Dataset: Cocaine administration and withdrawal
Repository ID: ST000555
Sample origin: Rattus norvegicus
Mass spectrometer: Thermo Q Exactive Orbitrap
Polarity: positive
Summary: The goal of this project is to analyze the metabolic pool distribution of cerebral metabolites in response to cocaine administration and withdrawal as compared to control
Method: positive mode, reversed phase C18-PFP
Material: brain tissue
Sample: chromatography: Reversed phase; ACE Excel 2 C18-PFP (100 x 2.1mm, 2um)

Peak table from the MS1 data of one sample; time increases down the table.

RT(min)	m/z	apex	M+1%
1.10	921.7	3.7e4	-
1.10	837.6	3.0e4	-
1.10	87.3	2.4e4	-
1.11	331.8	5.1e4	-
1.11	371.0	3.8e4	-
1.11	160.2	3.6e4	-
1.11	292.2	2.9e4	-
1.11	352.8	9.3e4	32
1.11	839.2	5.1e4	-
1.11	933.0	4.7e4	84
1.11	261.0	4.5e4	-
1.11	369.7	3.1e4	-
1.11	918.9	2.7e4	-
1.11	843.7	2.7e4	-
1.11	928.2	2.5e4	60
1.11	521.5	2.4e4	-
1.11	216.3	2.4e4	-
1.11	519.9	2.3e4	-
1.11	503.3	2.3e4	-
1.11	913.3	2.3e4	-
1.12	176.1	1.1e5	-
1.12	849.3	2.6e4	-
1.12	671.7	6.5e4	-
1.12	327.8	5.6e4	-
1.12	981.2	3.0e4	-
1.12	838.4	2.8e4	-
1.13	656.7	1.0e5	27
1.13	107.2	7.8e4	-
1.13	992.9	7.7e4	37
1.13	212.9	6.3e4	-
1.13	824.0	5.5e4	-
1.13	136.2	5.3e4	-
1.13	908.8	4.1e4	-
1.13	320.7	4.0e4	26
1.13	306.8	3.4e4	-
1.13	305.8	3.2e4	-
1.13	916.8	3.2e4	-
1.14	349.8	9.5e4	17
1.14	304.0	7.3e4	-
1.14	487.9	5.4e4	-
1.14	869.6	4.1e4	-
1.14	365.7	4.0e4	-
1.14	984.0	3.3e4	69
1.14	855.2	3.0e4	-
1.14	899.8	2.9e4	-
1.14	900.8	2.7e4	26
1.14	314.8	2.3e4	-
1.14	327.2	2.2e4	-
1.14	366.0	5.0e4	36
1.14	365.3	4.2e4	-
1.14	922.2	4.0e4	43
1.14	485.2	2.9e4	-
1.14	394.8	2.6e4	-
1.14	260.5	2.4e4	-
1.14	861.1	2.4e4	-
1.15	345.4	2.5e4	-
1.16	258.1	1.1e5	-
1.16	261.2	7.7e4	30
1.16	215.2	5.7e4	-
1.16	305.1	2.7e4	-
1.16	454.1	2.6e4	41
1.16	344.2	2.6e4	-
1.16	300.2	2.5e4	-
1.16	316.9	2.2e4	-
1.16	224.1	8.4e4	-
1.16	273.0	7.9e4	21
1.16	250.1	6.2e4	-
1.16	415.8	5.1e4	17
1.16	360.1	4.1e4	-
1.16	247.2	3.4e4	-
1.16	228.2	3.1e4	-
1.16	301.5	2.6e4	-
1.16	251.1	2.2e4	-
1.17	113.2	6.8e4	-
1.17	236.1	3.3e4	-
1.17	159.1	2.1e4	-
1.18	88.2	5.0e4	-
1.18	80.2	8.3e4	-
1.18	94.2	8.1e4	-
1.18	164.1	5.5e4	-
1.18	182.0	5.0e4	-
1.18	105.1	4.0e4	-
1.18	175.2	2.9e4	-
1.18	301.9	2.6e4	-
1.18	160.1	2.2e4	-
1.19	109.5	3.3e4	-
1.19	209.2	2.4e4	-
1.21	286.3	8.0e4	-
1.21	252.1	2.5e4	-
1.21	577.0	4.9e4	18
1.21	594.1	2.7e4	-
1.22	282.2	8.6e4	-
1.22	657.3	5.6e4	-
1.22	677.4	4.1e4	-
1.22	332.6	2.2e4	-
1.23	675.2	1.1e5	33
1.23	684.6	3.9e4	42
1.23	372.0	3.8e4	-
1.23	238.1	2.7e4	-
1.23	144.2	2.6e4	-
1.23	211.1	2.3e4	-
1.24	648.9	7.7e4	39
1.24	730.1	6.6e4	28
1.24	247.2	3.1e4	-
1.24	815.9	2.8e4	-
1.24	758.6	2.2e4	-
1.25	729.8	8.5e4	45
1.25	204.1	4.2e4	-
1.25	905.3	3.0e4	-
1.25	985.1	2.3e4	-
1.25	811.8	6.3e4	16
1.25	811.0	5.8e4	-
1.25	892.2	5.0e4	-
1.25	208.1	4.1e4	-
1.25	406.1	2.6e4	27
1.26	918.2	6.8e4	40
1.26	911.0	5.8e4	-
1.26	838.0	4.4e4	-
1.26	972.8	3.9e4	-
1.26	304.3	2.6e4	-
1.26	324.1	2.5e4	-
1.26	338.4	2.4e4	-
1.27	360.3	7.5e4	20
1.27	896.0	5.0e4	-
1.27	999.2	4.6e4	-
1.27	927.5	2.3e4	76
1.28	985.9	1.1e5	-
1.28	478.2	9.8e4	24
1.28	977.0	8.8e4	-
1.28	973.7	3.9e4	-
1.28	95.3	3.4e4	-
1.28	304.9	4.6e4	-
1.29	177.2	4.8e4	-
1.29	205.2	4.5e4	-
1.30	376.2	9.9e4	-
1.30	348.1	7.2e4	-
1.30	253.1	5.1e4	-
1.30	330.1	4.6e4	-
1.30	82.9	4.2e4	-
1.30	200.2	3.4e4	-
1.30	192.3	2.3e4	-
1.30	352.8	1.0e5	-
1.30	240.4	6.1e4	-
1.30	369.7	4.9e4	-
1.30	368.9	4.1e4	-
1.30	303.2	3.1e4	-
1.30	254.9	2.6e4	-
1.30	254.3	2.4e4	-
1.30	640.2	2.2e4	-
1.31	148.1	7.5e4	-
1.31	146.2	4.5e4	-
1.31	235.1	3.2e4	-
1.32	442.3	3.9e4	-
1.32	279.2	2.7e4	-
1.32	193.2	6.2e4	-
1.32	157.2	6.0e4	-
1.32	282.1	3.3e4	-
1.32	276.2	2.8e4	-
1.32	283.2	2.8e4	-
1.32	476.7	2.5e4	44
1.33	385.1	4.7e4	-
1.33	189.1	3.3e4	-
1.33	401.4	3.2e4	-
1.33	337.0	2.2e4	-
1.34	487.9	1.0e5	-
1.34	261.8	9.0e4	-
1.34	366.1	2.6e4	-
1.34	476.2	2.5e4	-
1.34	371.0	1.0e5	27
1.34	669.5	5.0e4	-
1.34	421.2	3.8e4	27
1.34	433.2	3.2e4	-
1.34	668.7	2.9e4	-
1.34	428.1	2.4e4	-
1.35	366.9	4.2e4	27
1.35	303.1	3.2e4	-
1.35	402.1	2.8e4	-
1.35	207.1	2.5e4	-
1.36	206.3	7.5e4	-
1.36	344.1	2.5e4	-
1.36	278.1	8.7e4	-
1.36	400.0	6.7e4	-
1.36	235.0	3.5e4	-
1.36	100.2	2.2e4	-
1.37	579.5	2.4e4	46
1.38	293.6	5.3e4	-
1.38	440.1	5.1e4	-
1.38	510.1	4.4e4	-
1.38	530.2	3.2e4	-
1.38	232.1	2.5e4	-
1.39	101.2	5.0e4	-
1.39	408.0	4.3e4	-
1.39	237.2	3.1e4	-
1.39	314.3	2.9e4	-
1.39	189.1	2.7e4	-
1.39	321.9	2.6e4	-
1.39	439.8	2.6e4	-
1.39	409.0	2.2e4	-
1.39	180.2	7.9e4	-
1.39	258.1	7.0e4	-
1.39	353.7	5.5e4	-
1.39	236.1	5.0e4	-
1.39	150.2	4.9e4	-
1.39	593.6	4.9e4	-
1.39	253.0	4.8e4	-
1.39	217.1	4.4e4	-
1.39	141.2	3.5e4	-
1.39	311.0	2.9e4	-
1.39	325.0	2.9e4	-
1.39	287.0	2.3e4	-
1.39	250.1	2.2e4	-
1.40	198.1	7.4e4	-
1.40	353.2	4.9e4	-
1.40	226.2	4.9e4	-
1.40	218.1	4.9e4	-
1.40	367.7	4.1e4	-
1.40	335.3	3.9e4	-
1.40	389.1	3.5e4	-
1.40	319.2	3.4e4	-
1.40	95.4	4.7e4	-
1.40	388.1	3.0e4	-
1.40	281.2	2.2e4	-
1.41	221.1	3.6e4	-
1.41	230.2	2.9e4	-
1.41	377.2	2.7e4	-
1.41	373.1	2.7e4	-
1.42	260.2	4.5e4	-
1.42	430.1	4.3e4	27
1.42	347.2	2.6e4	-
1.42	397.0	2.4e4	33
1.43	259.1	9.8e4	-
1.43	208.1	5.0e4	-
1.43	339.2	3.5e4	-
1.43	209.9	3.4e4	-
1.43	364.1	3.1e4	-
1.43	151.2	5.8e4	-
1.43	175.1	5.5e4	-
1.43	190.2	3.7e4	-
1.43	219.1	3.5e4	-
1.43	348.2	2.5e4	-
1.43	275.3	2.2e4	-
1.44	210.9	5.5e4	-
1.44	305.1	4.9e4	-
1.44	360.0	4.5e4	-
1.44	176.2	3.9e4	-
1.44	343.1	3.8e4	-
1.44	657.7	3.1e4	-
1.44	420.1	2.2e4	37
1.45	220.0	3.2e4	-
1.45	346.2	2.3e4	-
1.45	446.1	5.5e4	32
1.45	568.6	2.9e4	-
1.46	501.1	5.8e4	28
1.46	503.1	4.5e4	-
1.46	294.2	2.9e4	-
1.46	216.3	2.8e4	-
1.46	280.2	2.5e4	-
1.47	700.0	7.3e4	-
1.47	288.2	7.2e4	-
1.47	223.9	5.8e4	-
1.47	299.9	5.7e4	-
1.47	276.0	5.1e4	30
1.47	191.4	4.3e4	-
1.47	237.1	4.2e4	-
1.48	192.0	9.1e4	-
1.48	333.7	8.3e4	25
1.48	203.1	2.9e4	-
1.48	238.1	2.8e4	-
1.48	266.1	2.4e4	-
1.48	440.1	2.5e4	-
1.48	293.7	2.4e4	-
1.49	593.1	6.2e4	31
1.49	98.0	2.8e4	-
1.50	551.0	7.9e4	-
1.50	804.0	4.8e4	-
1.50	834.5	3.2e4	-
1.50	328.8	3.1e4	-
1.50	82.9	3.0e4	-
1.50	215.2	2.9e4	-
1.50	431.1	9.0e4	28
1.50	176.2	5.5e4	-
1.51	138.2	8.0e4	-
1.51	803.5	7.9e4	-
1.51	227.0	5.8e4	-
1.51	669.9	5.2e4	-
1.51	418.2	3.3e4	-
1.51	667.7	3.1e4	-
1.51	522.3	2.9e4	-
1.51	556.2	2.4e4	-
1.51	194.9	1.0e5	-
1.51	302.9	5.2e4	-
1.51	561.7	4.9e4	-
1.52	297.0	4.1e4	-
1.52	321.9	2.4e4	-
1.52	726.9	2.4e4	-
1.52	504.8	2.2e4	-
1.53	86.3	1.0e5	-
1.53	191.9	6.6e4	-
1.54	375.1	9.3e4	13
1.54	299.9	4.5e4	-
1.54	404.4	3.2e4	-
1.54	592.9	3.0e4	-
1.54	256.1	3.0e4	-
1.54	511.1	2.3e4	-
1.54	255.4	7.0e4	-
1.54	257.2	5.1e4	20
1.54	510.1	3.6e4	-
1.54	397.2	3.1e4	-
1.54	249.0	3.1e4	-
1.54	391.1	3.0e4	-
1.54	244.9	2.6e4	-
1.54	299.3	2.2e4	-
1.55	268.0	2.2e4	-
1.56	146.2	6.0e4	-
1.56	372.1	2.3e4	-
1.56	281.2	4.9e4	25
1.56	468.0	4.5e4	39
1.56	467.3	4.5e4	-
1.57	253.0	1.1e5	26
1.57	140.2	7.3e4	-
1.57	316.9	5.8e4	-
1.58	284.0	5.7e4	-
1.58	318.1	4.0e4	-
1.58	252.3	2.9e4	-
1.58	237.1	6.7e4	-
1.58	271.2	6.2e4	-
1.59	243.4	8.0e4	11
1.59	239.1	6.8e4	-
1.59	485.3	4.2e4	44
1.59	417.3	2.2e4	-
1.59	238.2	2.2e4	-
1.59	544.1	2.1e4	-
1.60	212.1	1.0e5	-
1.60	194.2	5.8e4	-
1.60	189.1	4.5e4	-
1.60	190.2	4.3e4	-
1.60	586.8	3.7e4	-
1.60	157.2	2.8e4	-
1.60	276.2	2.6e4	-
1.60	488.9	7.7e4	31
1.60	226.2	5.7e4	-
1.60	586.3	4.2e4	27
1.60	162.1	4.1e4	-
1.60	473.0	3.5e4	28
1.60	369.2	2.5e4	-
1.61	488.4	5.5e4	47
1.61	466.9	3.0e4	-
1.62	216.3	3.7e4	-
1.62	335.0	2.7e4	-
1.62	391.1	2.6e4	-
1.62	152.2	4.9e4	-
1.62	221.1	3.8e4	-
1.63	393.1	9.7e4	24
1.63	346.1	8.1e4	33
1.63	327.2	4.1e4	24
1.63	259.2	3.1e4	-
1.63	472.2	3.1e4	-
1.63	101.2	2.8e4	-
1.63	405.0	2.2e4	44
1.64	455.3	4.9e4	-
1.64	389.1	3.4e4	27
1.64	253.2	6.5e4	-
1.64	456.1	5.9e4	-
1.64	339.2	5.7e4	-
1.64	227.0	4.2e4	-
1.64	228.0	3.8e4	-
1.64	407.1	2.5e4	-
1.64	240.1	2.1e4	-
1.65	234.0	6.6e4	-
1.65	264.1	5.1e4	-
1.66	168.2	1.0e5	-
1.66	257.1	4.0e4	-
1.66	365.0	2.6e4	-
1.66	182.1	3.8e4	-
1.66	214.1	2.7e4	-
1.67	302.2	6.8e4	23
1.68	298.1	3.3e4	-
1.69	179.2	7.9e4	-
1.69	411.9	4.2e4	-
1.69	481.8	3.1e4	30
1.69	315.2	2.2e4	-
1.69	293.1	4.7e4	-
1.69	148.1	2.6e4	-
1.69	319.3	2.3e4	-
1.69	373.1	2.2e4	-
1.70	348.1	7.7e4	28
1.70	339.2	4.9e4	29
1.70	226.1	3.8e4	-
1.70	460.1	3.1e4	-
1.70	383.2	2.3e4	-
1.72	100.2	7.9e4	-
1.72	217.1	5.8e4	-
1.72	213.0	3.5e4	-
1.72	283.1	2.9e4	-
1.72	493.2	2.5e4	-
1.72	413.2	6.8e4	29
1.72	366.2	4.2e4	-
1.72	536.0	2.7e4	47
1.73	150.1	8.2e4	-
1.73	574.2	5.3e4	-
